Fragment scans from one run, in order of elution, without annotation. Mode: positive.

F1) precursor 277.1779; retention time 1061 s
(57.070,100)
(89.941,7)
(107.085,9)
(121.062,9)
(147.043,20)
(155.934,8)
(160.907,10)
(161.921,8)
(165.056,20)
(211.918,8)
(211.951,6)
(218.942,10)
(226.927,10)
(234.910,9)

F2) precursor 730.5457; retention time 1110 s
(86.105,7)
(124.996,13)
(133.088,5)
(184.072,100)
(185.098,7)
(245.045,8)
(406.099,7)
(435.107,4)
(447.020,4)
(730.543,16)

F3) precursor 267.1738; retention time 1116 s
(68.056,10)
(96.089,7)
(98.983,100)
(116.995,11)
(155.050,6)
(162.074,4)
(166.952,12)
(173.972,6)
(212.060,5)

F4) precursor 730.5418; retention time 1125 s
(60.988,10)
(125.000,6)
(184.073,100)
(185.076,18)
(186.078,8)
(253.069,7)
(300.108,5)
(443.088,4)
(485.802,8)
(494.043,4)
(513.883,7)
(730.547,21)

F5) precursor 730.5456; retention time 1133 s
(86.096,7)
(104.105,10)
(123.115,8)
(182.959,8)
(183.025,6)
(184.072,100)
(184.100,7)
(185.074,10)
(271.058,5)
(301.065,6)
(730.554,12)

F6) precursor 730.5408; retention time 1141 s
(124.997,4)
(135.116,5)
(164.980,8)
(184.052,9)
(184.073,100)
(283.041,7)
(287.054,5)
(730.532,20)

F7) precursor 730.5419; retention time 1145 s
(80.973,5)
(86.096,5)
(98.985,4)
(153.019,5)
(179.033,5)
(184.073,100)
(185.079,10)
(358.413,4)
(470.398,6)
(730.543,13)

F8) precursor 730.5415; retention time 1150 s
(86.101,7)
(151.080,5)
(184.072,100)
(185.074,6)
(272.065,4)
(287.923,5)
(402.009,6)
(547.142,5)
(730.543,17)

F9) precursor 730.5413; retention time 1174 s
(86.097,5)
(125.000,6)
(135.111,5)
(153.016,5)
(184.073,100)
(185.076,16)
(199.149,4)
(331.228,4)
(730.539,10)

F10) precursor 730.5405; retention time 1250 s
(120.844,5)
(124.998,5)
(184.073,100)
(185.075,7)
(355.117,6)
(730.538,15)

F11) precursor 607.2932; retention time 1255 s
(190.023,10)
(447.226,9)
(459.223,23)
(460.238,14)
(461.235,18)
(462.237,13)
(477.231,16)
(497.200,10)
(506.218,19)
(547.269,60)
(547.477,9)
(548.270,41)
(575.281,9)
(607.293,100)

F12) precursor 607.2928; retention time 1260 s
(67.054,7)
(111.042,7)
(165.057,10)
(434.244,18)
(459.225,10)
(460.226,21)
(461.244,17)
(462.224,8)
(463.234,8)
(520.282,10)
(547.270,80)
(548.276,28)
(576.254,8)
(607.293,100)

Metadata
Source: Nepenthes x ventrata
Instrument: Bruker Daltonics maXis series
This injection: method: concentrated injection, positive mode; material: pitcher tissue; time: 72 h; treatment: untreated (no prey); extract: polar (methanol buffer)
Title: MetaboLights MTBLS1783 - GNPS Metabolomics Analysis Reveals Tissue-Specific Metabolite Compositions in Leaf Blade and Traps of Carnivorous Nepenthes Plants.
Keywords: GNPS Metabolomics MetaboLights
Accession: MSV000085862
